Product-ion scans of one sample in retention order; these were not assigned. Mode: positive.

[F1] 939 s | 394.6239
peak_list <- data.frame(mass_to_charge = c(134.1108, 135.0973, 251.1709, 268.1453, 269.1841, 282.1962, 322.2471, 323.2678, 324.2357, 336.2474),
  abundance = c(100, 10, 5, 22, 6, 6, 29, 47, 9, 7))

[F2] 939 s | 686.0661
peak_list <- data.frame(mass_to_charge = c(255.0221, 405.2093, 465.3369, 511.2391, 555.0796, 586.1487, 599.2096, 600.2103, 601.3108, 643.2575),
  abundance = c(9, 13, 9, 15, 10, 12, 100, 18, 15, 31))

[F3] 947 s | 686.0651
peak_list <- data.frame(mass_to_charge = c(376.0849, 387.1990, 429.3898, 515.3555, 581.3149, 599.1991, 600.2407, 643.2738, 644.3033, 667.3875),
  abundance = c(15, 14, 15, 22, 28, 100, 37, 43, 21, 18))

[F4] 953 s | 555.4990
peak_list <- data.frame(mass_to_charge = c(283.1782, 303.1878, 361.1871, 405.1822, 409.3657, 493.1812, 511.1984, 512.2595, 537.3231, 539.4799),
  abundance = c(18, 20, 12, 16, 13, 21, 100, 27, 19, 15))

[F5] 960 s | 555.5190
peak_list <- data.frame(mass_to_charge = c(301.0484, 327.2313, 371.1535, 405.0530, 449.1782, 467.1253, 493.2319, 511.2144, 512.2480, 524.3037),
  abundance = c(18, 20, 19, 14, 24, 25, 17, 100, 18, 15))

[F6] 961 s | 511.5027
peak_list <- data.frame(mass_to_charge = c(256.2630, 325.1904, 341.2613, 369.1154, 387.1598, 425.1205, 429.0219, 467.1688, 494.3950, 495.2691),
  abundance = c(27, 83, 20, 84, 74, 26, 22, 100, 28, 25))

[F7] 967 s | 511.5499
peak_list <- data.frame(mass_to_charge = c(256.2409, 283.1428, 317.1574, 327.1027, 369.1881, 379.2677, 425.2094, 467.2336, 492.2566, 493.2437),
  abundance = c(28, 25, 34, 29, 37, 27, 24, 100, 29, 28))

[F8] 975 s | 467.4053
peak_list <- data.frame(mass_to_charge = c(239.1791, 257.1381, 337.0758, 339.1448, 405.1065, 411.2109, 421.2809, 423.1657, 449.3219, 451.3446),
  abundance = c(35, 33, 45, 28, 26, 34, 27, 100, 41, 27))

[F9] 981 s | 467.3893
peak_list <- data.frame(mass_to_charge = c(161.1064, 165.9281, 198.9346, 239.1325, 310.9912, 407.2186, 423.1053, 446.4023, 449.3126, 451.1771),
  abundance = c(35, 36, 39, 55, 36, 42, 100, 47, 73, 44))

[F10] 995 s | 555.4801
peak_list <- data.frame(mass_to_charge = c(212.9998, 329.2707, 371.0912, 449.1904, 467.1863, 493.1834, 511.2921, 512.1610, 519.5547, 537.3450),
  abundance = c(21, 18, 15, 27, 28, 26, 100, 23, 13, 29))

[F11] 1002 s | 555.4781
peak_list <- data.frame(mass_to_charge = c(273.1781, 361.1472, 405.0891, 423.1434, 449.2045, 457.0538, 467.2189, 493.3318, 494.2295, 511.2360),
  abundance = c(21, 19, 18, 49, 21, 31, 21, 18, 28, 100))

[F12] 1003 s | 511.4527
peak_list <- data.frame(mass_to_charge = c(243.0358, 283.1090, 327.2442, 379.1641, 382.1470, 423.2052, 449.1853, 467.2080, 494.1911, 495.2698),
  abundance = c(22, 17, 43, 16, 18, 16, 25, 100, 20, 22))

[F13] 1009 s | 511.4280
peak_list <- data.frame(mass_to_charge = c(256.2365, 283.0734, 320.3610, 405.1656, 423.1628, 449.1429, 467.2065, 493.2323, 494.4388, 495.3114),
  abundance = c(17, 31, 19, 24, 34, 41, 100, 38, 17, 21))

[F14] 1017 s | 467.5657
peak_list <- data.frame(mass_to_charge = c(239.1085, 272.9477, 283.2244, 329.3342, 354.9892, 384.2374, 423.2265, 445.7713, 447.8987, 451.2408),
  abundance = c(89, 29, 77, 28, 39, 52, 100, 34, 32, 44))

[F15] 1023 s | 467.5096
peak_list <- data.frame(mass_to_charge = c(239.0745, 283.0697, 311.1071, 337.6784, 355.0850, 419.2596, 423.1648, 449.3514, 449.7797, 451.3667),
  abundance = c(54, 65, 52, 33, 54, 45, 100, 40, 52, 39))

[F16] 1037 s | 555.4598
peak_list <- data.frame(mass_to_charge = c(283.0996, 405.4529, 467.3056, 469.2095, 505.4848, 510.0847, 511.1936, 512.2378, 519.0803, 536.0746),
  abundance = c(23, 30, 49, 24, 26, 27, 100, 44, 24, 27))

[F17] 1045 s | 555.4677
peak_list <- data.frame(mass_to_charge = c(317.1105, 423.2041, 429.3031, 449.1776, 467.1954, 493.3019, 511.2408, 512.1947, 537.2453, 538.4388),
  abundance = c(34, 18, 11, 35, 14, 23, 100, 25, 22, 46))

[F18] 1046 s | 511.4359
peak_list <- data.frame(mass_to_charge = c(283.1716, 327.0336, 335.2053, 442.3826, 464.9437, 467.2612, 468.1905, 495.3069, 507.2367, 509.1993),
  abundance = c(36, 28, 12, 12, 12, 100, 28, 23, 22, 26))

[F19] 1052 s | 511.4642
peak_list <- data.frame(mass_to_charge = c(221.0789, 271.0538, 283.1027, 327.1425, 361.0533, 379.1156, 423.2004, 465.3172, 467.1624, 493.1111),
  abundance = c(16, 15, 25, 24, 20, 26, 27, 21, 100, 20))

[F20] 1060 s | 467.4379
peak_list <- data.frame(mass_to_charge = c(283.1502, 311.1207, 335.1971, 337.1579, 339.0322, 354.9874, 421.3594, 423.1623, 445.1825, 451.2750),
  abundance = c(53, 29, 26, 53, 32, 49, 28, 100, 29, 42))

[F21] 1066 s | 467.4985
peak_list <- data.frame(mass_to_charge = c(262.9597, 300.2167, 335.1100, 337.1406, 338.1513, 339.1292, 355.0811, 423.1586, 444.2641, 445.2784),
  abundance = c(24, 34, 46, 85, 27, 100, 71, 79, 25, 52))

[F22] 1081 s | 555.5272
peak_list <- data.frame(mass_to_charge = c(248.0844, 477.0843, 493.0894, 511.1479, 518.9596, 526.3034, 530.0858, 537.1390, 538.4289, 539.2084),
  abundance = c(42, 35, 49, 100, 49, 34, 37, 50, 34, 40))

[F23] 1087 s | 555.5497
peak_list <- data.frame(mass_to_charge = c(293.1473, 307.8344, 393.9596, 455.0816, 468.0789, 493.2009, 511.1973, 532.3374, 536.5052, 538.4415),
  abundance = c(22, 15, 18, 24, 16, 23, 100, 17, 18, 25))

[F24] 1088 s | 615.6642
peak_list <- data.frame(mass_to_charge = c(337.2797, 339.2450, 403.3110, 505.4005, 523.4276, 541.3642, 545.4637, 597.4260, 598.4544, 599.4907),
  abundance = c(9, 7, 7, 15, 21, 12, 7, 100, 36, 7))

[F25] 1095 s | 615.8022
peak_list <- data.frame(mass_to_charge = c(335.2410, 337.2730, 339.2520, 505.3422, 523.3813, 531.3033, 541.4299, 597.4631, 598.4044, 599.3895),
  abundance = c(10, 10, 14, 11, 32, 10, 10, 100, 39, 10))

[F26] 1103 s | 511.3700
peak_list <- data.frame(mass_to_charge = c(405.2324, 423.1206, 456.1146, 467.0755, 467.2688, 468.1609, 484.9281, 489.2884, 496.8352, 498.8768),
  abundance = c(38, 100, 37, 61, 80, 44, 33, 35, 33, 52))

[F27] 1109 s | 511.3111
peak_list <- data.frame(mass_to_charge = c(379.2100, 405.2475, 423.1787, 432.7451, 449.1091, 467.2133, 468.3003, 491.3986, 502.3969, 505.1179),
  abundance = c(19, 21, 17, 20, 20, 100, 16, 20, 34, 28))

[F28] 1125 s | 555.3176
peak_list <- data.frame(mass_to_charge = c(379.1360, 406.1446, 493.2602, 496.0453, 502.8666, 511.2453, 512.1785, 527.1830, 537.2080, 544.1796),
  abundance = c(36, 44, 85, 51, 31, 100, 72, 28, 28, 31))

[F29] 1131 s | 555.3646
peak_list <- data.frame(mass_to_charge = c(362.9284, 423.2413, 449.3037, 493.3148, 497.2552, 509.7375, 511.2369, 512.2267, 540.7990, 553.1540),
  abundance = c(16, 17, 16, 20, 16, 20, 100, 31, 13, 14))

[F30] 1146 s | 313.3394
peak_list <- data.frame(mass_to_charge = c(109.1128, 123.1253, 145.1132, 214.1610, 219.0666, 239.0216, 239.2121, 252.0541, 257.1988, 269.8346),
  abundance = c(86, 47, 55, 29, 28, 35, 59, 28, 100, 28))

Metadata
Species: Fungi
MS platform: amaZon X
Preparation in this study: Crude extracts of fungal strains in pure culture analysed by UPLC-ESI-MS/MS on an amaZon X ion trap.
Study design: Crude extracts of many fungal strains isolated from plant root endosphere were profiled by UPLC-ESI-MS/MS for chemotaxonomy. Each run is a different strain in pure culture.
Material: crude extract of pure fungal culture
Method: UPLC-ESI-MS/MS, amaZon X
Setting: root endosphere isolate
Data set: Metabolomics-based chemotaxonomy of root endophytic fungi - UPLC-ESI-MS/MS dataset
